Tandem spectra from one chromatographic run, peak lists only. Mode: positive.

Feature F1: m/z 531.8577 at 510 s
177.111 100
133.083 56
377.213 54
333.184 53
289.162 53
144.078 41

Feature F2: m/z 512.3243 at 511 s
512.322 100
509.322 4
204.999 4
177.112 3
133.086 3
509.821 3
166.090 3
391.209 3
207.010 2
333.184 2
389.223 2
289.161 2
433.251 2
377.214 2

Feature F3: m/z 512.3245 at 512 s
512.323 100
333.192 8
205.003 6
133.086 6
509.326 5
509.822 5
390.229 4
166.089 4
389.217 3
510.336 3
177.113 3
433.245 3
289.157 3
377.216 2

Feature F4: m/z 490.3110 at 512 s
490.310 100
451.205 12
133.089 5
177.113 4
289.161 4
333.190 4
377.216 4
144.077 4
487.305 4
487.802 4
481.262 3
345.233 3
389.261 3

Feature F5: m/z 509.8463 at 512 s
507.330 100
508.331 39
389.218 8
177.114 7
133.086 6
421.220 5
155.071 5
377.218 4
177.006 4
144.074 4
390.214 3
199.094 3
375.205 3

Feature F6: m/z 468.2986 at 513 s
468.297 100
133.088 9
144.076 7
465.304 6
333.191 6
385.175 5
177.113 5
166.091 5
465.788 4
419.230 4
289.160 4
377.213 4
421.244 4
443.776 4

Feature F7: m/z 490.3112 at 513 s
490.310 100
451.203 8
177.111 7
488.368 6
371.248 6
487.354 5
133.088 5
377.215 5
345.228 4
487.807 4
375.199 4
487.297 3

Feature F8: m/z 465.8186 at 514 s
463.303 100
464.306 51
177.113 6
333.186 6
377.201 5
133.086 5
289.161 4
290.170 3
385.182 3

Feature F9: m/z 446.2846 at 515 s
446.283 100
283.267 9
443.774 7
133.086 6
443.286 5
333.194 5
233.066 4
443.334 3
284.263 3
375.204 3
177.111 3

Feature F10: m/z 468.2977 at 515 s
468.294 100
465.306 15
465.792 9
385.175 8

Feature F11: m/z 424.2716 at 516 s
424.271 100
324.327 55
385.176 12
422.770 12
421.760 10
309.279 9
421.266 8

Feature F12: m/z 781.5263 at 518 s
781.528 100

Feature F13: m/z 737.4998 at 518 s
737.501 100
737.805 1

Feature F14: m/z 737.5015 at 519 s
737.501 100

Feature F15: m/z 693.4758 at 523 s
693.474 100

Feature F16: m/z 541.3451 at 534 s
541.348 100
340.328 6
133.085 6
144.077 5
177.110 4

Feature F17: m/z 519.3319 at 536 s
519.332 100
517.370 79
177.114 12
516.323 7
133.086 6
289.168 4
333.186 4
385.178 3
516.825 3
377.217 3

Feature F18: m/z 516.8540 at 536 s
311.296 100
333.191 69
133.086 59
177.115 56
221.135 53
289.155 52
312.300 45

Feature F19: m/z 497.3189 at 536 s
497.319 100
481.261 4
144.078 4
494.810 4
177.112 4
133.089 4
377.213 3
166.089 3
495.310 3

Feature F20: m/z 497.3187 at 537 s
497.318 100
377.215 7
133.087 6
495.312 5
166.090 4
144.076 4

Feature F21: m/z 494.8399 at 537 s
133.084 100
144.076 69
333.185 67
481.259 53
177.115 49
427.205 44
377.217 41
166.091 35
221.139 31

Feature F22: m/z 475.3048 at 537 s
475.307 100
473.342 88
133.085 6
472.291 5

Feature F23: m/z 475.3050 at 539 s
475.305 100
473.344 40
377.213 5
144.078 4
311.295 3
333.190 3
177.113 3
289.158 3
133.088 3

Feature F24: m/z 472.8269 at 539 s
177.109 100
333.188 80

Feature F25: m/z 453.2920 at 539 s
453.290 100
133.085 5
450.292 5
375.206 4
177.112 4

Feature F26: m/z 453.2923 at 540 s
453.292 100
233.073 6
333.184 6
450.276 6
144.078 5
177.112 5

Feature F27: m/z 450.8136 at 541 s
289.169 100
133.089 87

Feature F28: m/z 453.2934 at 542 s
453.290 100
451.291 21
333.183 20
450.785 16

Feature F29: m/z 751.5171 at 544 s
751.519 100

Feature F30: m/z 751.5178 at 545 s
751.518 100

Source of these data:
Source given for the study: Homo sapiens
Instrument: maXis
Sample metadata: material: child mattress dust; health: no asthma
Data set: Mattress Dust
